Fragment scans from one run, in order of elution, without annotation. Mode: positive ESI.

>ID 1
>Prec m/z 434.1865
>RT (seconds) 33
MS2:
434.1882 (100)
257.1983 (13)
173.0710 (9)
140.0659 (9)
289.1687 (8)
323.1603 (8)
169.0984 (8)
374.1664 (8)
385.1436 (7)
206.9742 (6)
377.9498 (6)
429.4414 (6)
209.0599 (6)
223.0461 (6)
334.0323 (6)
184.1071 (5)
368.2315 (5)
404.0074 (5)
177.0480 (5)
357.2124 (5)
178.0671 (5)
192.0873 (5)
201.0574 (5)
133.0785 (5)
323.7661 (5)
130.0886 (4)
177.0895 (4)
307.1156 (4)
END

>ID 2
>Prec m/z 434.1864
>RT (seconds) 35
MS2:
434.1868 (100)
169.1018 (15)
235.0547 (15)
323.1633 (13)
219.0277 (10)
112.1127 (8)
325.0812 (8)
316.3535 (8)
352.0936 (7)
392.1819 (7)
159.0624 (7)
292.1422 (7)
391.9782 (7)
168.1122 (7)
255.1065 (7)
300.9722 (7)
329.1368 (7)
392.9725 (6)
167.0688 (6)
232.1298 (6)
249.1740 (6)
255.1328 (6)
284.1530 (6)
201.0725 (6)
320.9989 (6)
408.1246 (6)
141.0459 (5)
267.1810 (5)
END

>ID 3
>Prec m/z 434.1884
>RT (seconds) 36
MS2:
434.1875 (100)
140.0701 (17)
169.0962 (14)
201.0689 (10)
218.0916 (10)
127.0862 (9)
374.1919 (9)
156.1491 (8)
406.1902 (8)
416.1802 (7)
291.1827 (6)
392.1863 (6)
129.1400 (6)
177.1615 (6)
374.1700 (6)
87.0548 (5)
145.0493 (5)
179.0601 (5)
205.0841 (5)
239.0635 (5)
200.1403 (5)
389.1634 (5)
311.0157 (5)
159.0029 (4)
159.0524 (4)
173.0505 (4)
199.0225 (4)
306.1407 (4)
END

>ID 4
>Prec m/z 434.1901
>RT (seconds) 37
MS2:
434.1877 (100)
392.1822 (16)
323.1589 (9)
169.0961 (9)
417.1979 (7)
235.0550 (6)
171.0735 (6)
375.1598 (5)
99.0920 (5)
423.0385 (5)
314.0685 (5)
418.1422 (4)
374.1387 (4)
207.0502 (4)
114.1120 (4)
139.1217 (4)
329.0893 (3)
390.0116 (3)
201.0744 (3)
240.1702 (3)
201.0576 (3)
393.1882 (3)
126.1097 (3)
291.1803 (3)
406.2169 (3)
385.1786 (3)
386.2196 (3)
210.0473 (3)
END

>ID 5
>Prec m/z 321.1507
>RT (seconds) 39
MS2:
321.1526 (100)
319.1369 (31)
274.0421 (14)
166.0817 (13)
115.0758 (11)
202.0555 (11)
233.0907 (10)
155.0882 (10)
237.9128 (10)
187.1371 (10)
318.7390 (10)
277.1024 (9)
127.0403 (9)
181.9198 (9)
135.0868 (9)
189.1234 (8)
275.1351 (8)
236.1055 (8)
241.2271 (7)
291.0760 (7)
267.8811 (7)
128.0217 (6)
118.0466 (6)
128.1060 (6)
262.0733 (6)
319.2168 (6)
200.1254 (6)
301.1206 (6)
END

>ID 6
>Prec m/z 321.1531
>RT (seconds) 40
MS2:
321.1498 (100)
319.1381 (55)
130.0913 (19)
166.0821 (15)
143.1232 (12)
219.1694 (12)
172.0655 (10)
218.1356 (10)
304.1622 (10)
158.0697 (9)
116.9863 (9)
142.0723 (9)
154.9115 (9)
135.0749 (9)
277.0929 (9)
277.9838 (9)
297.0673 (8)
319.0406 (8)
197.1080 (8)
228.1866 (7)
272.2319 (7)
234.0161 (7)
239.9848 (7)
294.2186 (7)
251.0710 (7)
134.0567 (7)
225.0388 (7)
138.1250 (6)
END

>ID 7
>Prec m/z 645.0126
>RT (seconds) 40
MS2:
447.9630 (100)
359.0178 (98)
438.4411 (98)
380.9891 (86)
529.0456 (84)
524.8105 (82)
505.9851 (77)
643.2476 (73)
602.9584 (68)
348.9619 (66)
355.0947 (64)
210.0440 (61)
403.1463 (59)
414.0728 (59)
158.8986 (55)
85.0622 (52)
120.0798 (52)
227.0197 (50)
396.9262 (50)
407.0397 (50)
628.2781 (50)
641.4710 (48)
642.2393 (48)
290.9223 (45)
372.0629 (45)
599.0162 (45)
599.0952 (45)
556.6907 (43)
END

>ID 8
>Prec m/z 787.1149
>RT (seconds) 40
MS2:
622.0269 (100)
540.0081 (14)
623.0297 (14)
331.9558 (6)
393.9719 (4)
624.0286 (4)
475.9838 (3)
445.8020 (3)
621.8931 (3)
183.0904 (3)
227.9328 (3)
415.9648 (3)
622.8886 (3)
345.0257 (3)
269.9373 (3)
205.0677 (2)
477.9836 (2)
623.1072 (2)
183.9514 (2)
550.0866 (2)
267.9458 (2)
455.9927 (2)
END

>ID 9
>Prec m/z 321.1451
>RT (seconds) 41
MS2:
319.1344 (100)
130.0835 (16)
253.0024 (16)
149.0603 (10)
197.0986 (10)
303.0267 (10)
201.0755 (9)
213.0710 (9)
198.0561 (9)
277.0360 (8)
81.0327 (8)
166.0937 (8)
120.0812 (8)
254.1496 (8)
274.0243 (7)
302.1268 (7)
319.2015 (7)
232.0034 (6)
291.0610 (6)
186.8544 (6)
297.1648 (6)
131.9762 (6)
269.0827 (6)
259.1076 (5)
END

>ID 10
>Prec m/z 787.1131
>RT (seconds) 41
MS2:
622.0281 (100)
623.0288 (24)
540.0059 (17)
393.9721 (10)
166.0897 (6)
475.9919 (4)
477.9875 (4)
287.9461 (4)
269.9359 (4)
560.0150 (4)
558.0104 (4)
370.9716 (3)
431.9821 (3)
621.9047 (3)
539.5773 (3)
621.3109 (3)
121.0076 (3)
183.9229 (3)
522.1931 (3)
245.9306 (3)
540.9389 (3)
541.0114 (3)
544.0319 (3)
206.9718 (2)
210.0478 (2)
227.9240 (2)
204.9790 (2)
212.9122 (2)
END

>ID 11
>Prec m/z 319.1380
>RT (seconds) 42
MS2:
319.1351 (100)
257.2081 (11)
286.6983 (9)
249.9954 (9)
156.0810 (8)
138.0511 (8)
195.0576 (8)
181.9031 (7)
188.0564 (7)
246.0574 (7)
235.0235 (6)
275.1409 (6)
317.1188 (6)
189.0069 (6)
290.0103 (6)
166.0852 (6)
273.9109 (6)
300.0468 (5)
141.0431 (5)
228.1311 (5)
317.1625 (5)
300.1640 (4)
213.0637 (4)
144.1202 (4)
268.9524 (4)
299.1729 (4)
304.1976 (4)
END

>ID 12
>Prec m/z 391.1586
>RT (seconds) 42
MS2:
120.0746 (100)
221.0287 (68)
115.9605 (64)
245.0825 (60)
207.0520 (57)
259.0008 (51)
328.0618 (49)
337.1780 (49)
185.1293 (43)
389.1674 (43)
389.2219 (43)
219.0330 (42)
327.0697 (42)
227.1006 (40)
296.0313 (40)
373.1169 (38)
299.1186 (36)
178.0659 (32)
225.1596 (32)
END

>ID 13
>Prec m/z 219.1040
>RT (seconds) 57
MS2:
217.1063 (100)
217.1436 (49)
215.9573 (48)
196.9300 (47)
130.0484 (42)
175.0278 (39)
161.0829 (34)
90.0517 (30)
112.0776 (29)
151.0278 (29)
191.1352 (23)
128.9963 (22)
END

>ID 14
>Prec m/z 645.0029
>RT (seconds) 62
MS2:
645.0109 (100)
335.0678 (31)
319.8786 (24)
162.0582 (22)
447.0551 (17)
399.0675 (16)
453.9849 (16)
412.7715 (15)
268.9298 (14)
426.9732 (14)
602.0312 (14)
607.2274 (14)
603.0080 (13)
642.0237 (13)
328.8404 (13)
421.1022 (12)
323.0738 (11)
355.9539 (11)
354.9561 (10)
END

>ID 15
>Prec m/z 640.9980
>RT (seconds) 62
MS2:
641.0062 (100)
495.0687 (49)
568.0328 (43)
320.9156 (38)
383.2758 (36)
423.1452 (35)
308.9900 (34)
528.9222 (30)
601.9659 (30)
275.0650 (28)
389.0755 (28)
248.1155 (26)
380.0142 (26)
455.9828 (26)
558.8090 (24)
542.7248 (23)
638.2117 (23)
484.8736 (22)
END

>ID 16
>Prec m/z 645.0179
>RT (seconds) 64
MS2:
645.0212 (100)
172.0724 (48)
439.1261 (48)
589.0215 (48)
299.8392 (46)
357.1080 (46)
342.8689 (42)
373.9722 (41)
600.3903 (39)
477.9887 (34)
441.7506 (32)
611.8429 (32)
418.9738 (31)
404.8124 (30)
642.2390 (30)
536.1105 (28)
380.9639 (27)
481.9814 (25)
331.0480 (24)
391.9539 (24)
551.9469 (24)
602.9958 (24)
487.7906 (23)
497.9906 (23)
539.9989 (23)
END

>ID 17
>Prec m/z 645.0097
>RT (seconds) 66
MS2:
331.2015 (100)
645.0096 (96)
430.0259 (69)
572.3777 (67)
575.0130 (65)
225.0495 (63)
484.1956 (60)
458.8357 (58)
335.0667 (54)
424.9415 (52)
507.6006 (50)
630.1963 (50)
401.1431 (48)
602.0187 (48)
258.9315 (46)
290.9184 (46)
642.2481 (44)
283.8803 (42)
428.8456 (40)
477.9402 (40)
479.0462 (35)
376.9201 (33)
542.1367 (33)
END

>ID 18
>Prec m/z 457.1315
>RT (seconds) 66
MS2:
457.1306 (100)
356.0409 (12)
261.1332 (11)
279.0828 (10)
147.1084 (9)
214.0076 (9)
387.9649 (9)
431.9025 (9)
455.2176 (9)
344.8310 (7)
385.8893 (7)
455.0114 (7)
417.0746 (7)
399.0664 (7)
414.1476 (7)
287.9910 (7)
410.1578 (6)
455.0891 (6)
407.0947 (6)
419.1850 (6)
275.1173 (6)
341.2330 (5)
427.9373 (5)
446.9191 (5)
455.1274 (5)
432.1545 (5)
346.8105 (5)
399.9941 (5)
END

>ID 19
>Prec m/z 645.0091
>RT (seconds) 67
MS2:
645.0179 (100)
642.3214 (45)
570.5591 (39)
627.2548 (38)
526.0852 (36)
311.1156 (34)
617.9600 (34)
622.0223 (34)
640.9865 (34)
349.1997 (32)
554.9028 (30)
587.9019 (29)
329.1397 (28)
503.0933 (28)
282.9118 (26)
615.2706 (26)
455.9826 (25)
364.8561 (24)
372.0493 (22)
641.5114 (21)
END

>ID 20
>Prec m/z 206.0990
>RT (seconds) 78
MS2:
188.0694 (100)
146.0589 (31)
132.0828 (13)
189.0761 (10)
130.0681 (9)
143.0740 (9)
144.0830 (7)
142.0643 (6)
142.0326 (6)
186.9533 (5)
123.0811 (5)
146.9614 (4)
160.0919 (4)
131.0801 (4)
181.9494 (4)
201.9295 (4)
147.0650 (4)
128.9474 (3)
206.0969 (3)
128.0699 (3)
118.0574 (3)
182.0083 (3)
END

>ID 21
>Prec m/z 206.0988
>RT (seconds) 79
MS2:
188.0690 (100)
146.0602 (49)
132.0824 (17)
147.0637 (12)
144.0812 (9)
143.0760 (9)
145.0834 (8)
159.0902 (6)
155.0580 (5)
142.0647 (5)
178.9352 (5)
117.0667 (4)
181.9489 (4)
189.0728 (4)
118.0630 (4)
170.0581 (3)
END

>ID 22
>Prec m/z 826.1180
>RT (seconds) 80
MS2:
622.0306 (100)
188.0730 (14)
623.0487 (13)
497.9514 (12)
205.0937 (11)
206.1001 (11)
540.0035 (10)
315.0772 (8)
350.9848 (8)
383.9451 (8)
748.9630 (8)
291.9752 (8)
270.0049 (7)
610.3442 (7)
726.5148 (7)
331.9520 (7)
370.1057 (7)
663.0417 (7)
680.4639 (7)
455.6926 (6)
345.3360 (6)
418.9605 (6)
432.8088 (6)
393.9711 (6)
495.1015 (6)
260.9420 (6)
418.0321 (6)
499.3765 (6)
END

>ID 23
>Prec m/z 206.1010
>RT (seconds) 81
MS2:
188.0697 (100)
146.0597 (72)
144.0786 (17)
118.0667 (16)
189.0700 (14)
159.0949 (13)
132.0806 (7)
143.0729 (7)
147.0655 (6)
142.0671 (5)
170.0565 (5)
188.0427 (5)
131.0760 (4)
181.9857 (4)
170.0294 (3)
149.1289 (3)
149.1096 (2)
END

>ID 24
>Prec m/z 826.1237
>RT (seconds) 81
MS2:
622.0237 (100)
206.0984 (18)
205.0950 (17)
188.0692 (16)
623.0065 (11)
471.8585 (9)
558.0138 (8)
420.8298 (8)
476.3889 (7)
744.0256 (7)
352.8962 (7)
750.8716 (7)
632.0472 (6)
190.0733 (6)
414.1257 (6)
181.0600 (6)
302.0484 (6)
509.9939 (6)
717.3787 (6)
136.0364 (5)
214.9300 (5)
605.0782 (5)
620.9820 (5)
333.9500 (5)
818.2648 (5)
269.9355 (5)
752.4545 (5)
764.5371 (5)
END

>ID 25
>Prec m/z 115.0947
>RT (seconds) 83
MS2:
84.0396 (100)
100.0290 (80)
86.9845 (41)
END

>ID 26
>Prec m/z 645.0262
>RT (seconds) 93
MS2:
557.3543 (100)
622.0184 (72)
436.0213 (69)
431.7435 (67)
560.1487 (65)
641.0005 (59)
554.9589 (57)
271.0241 (56)
603.0546 (56)
229.9198 (54)
444.8412 (52)
217.1104 (48)
420.0631 (48)
474.0006 (48)
641.4976 (48)
288.9929 (46)
389.9101 (46)
332.9335 (44)
399.1011 (43)
297.0940 (39)
527.0605 (39)
633.0750 (37)
333.9947 (35)
445.0041 (33)
506.9398 (33)
421.8799 (31)
523.0062 (31)
561.6913 (31)
END

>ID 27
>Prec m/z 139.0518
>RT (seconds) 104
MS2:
139.0517 (100)
135.0479 (19)
126.0418 (16)
122.0331 (9)
104.0325 (8)
112.9924 (6)
113.0382 (6)
95.0631 (5)
116.9653 (4)
END

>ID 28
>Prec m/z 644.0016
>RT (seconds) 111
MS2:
640.9990 (100)
562.2224 (32)
314.9458 (29)
197.1197 (25)
622.0240 (25)
601.7129 (24)
601.1902 (23)
464.1373 (21)
545.2107 (21)
587.0015 (21)
187.1037 (19)
336.0890 (19)
600.0149 (19)
603.0285 (19)
321.0977 (19)
392.9160 (19)
601.1362 (19)
641.5328 (19)
497.0822 (18)
502.8687 (18)
602.0421 (18)
374.0252 (16)
419.2271 (16)
589.1150 (16)
247.9610 (15)
538.0136 (15)
544.8860 (15)
556.6964 (13)
END

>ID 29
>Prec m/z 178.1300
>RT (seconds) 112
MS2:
150.0172 (100)
154.1083 (88)
91.0548 (75)
119.0468 (57)
119.0890 (48)
150.0640 (48)
END

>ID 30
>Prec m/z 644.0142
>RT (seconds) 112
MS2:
644.0070 (100)
455.9841 (17)
602.0403 (14)
640.9972 (14)
229.1504 (10)
228.9810 (10)
168.0646 (10)
517.9989 (9)
590.8629 (9)
616.0825 (9)
252.9361 (8)
448.0046 (8)
430.9771 (8)
617.9789 (8)
642.0018 (7)
167.1205 (7)
266.9924 (7)
337.9720 (7)
342.9998 (7)
413.9792 (7)
498.1606 (7)
117.8381 (6)
578.1809 (6)
641.5215 (6)
246.9170 (6)
436.7424 (6)
551.0944 (6)
286.9153 (6)
END

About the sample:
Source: Homo sapiens
Acquired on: maXis impact HD
Material: stool (fecal swab)
Method: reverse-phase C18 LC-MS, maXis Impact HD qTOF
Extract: 90% ethanol-water
Study: American Gut Phase 1 - Metabolomics
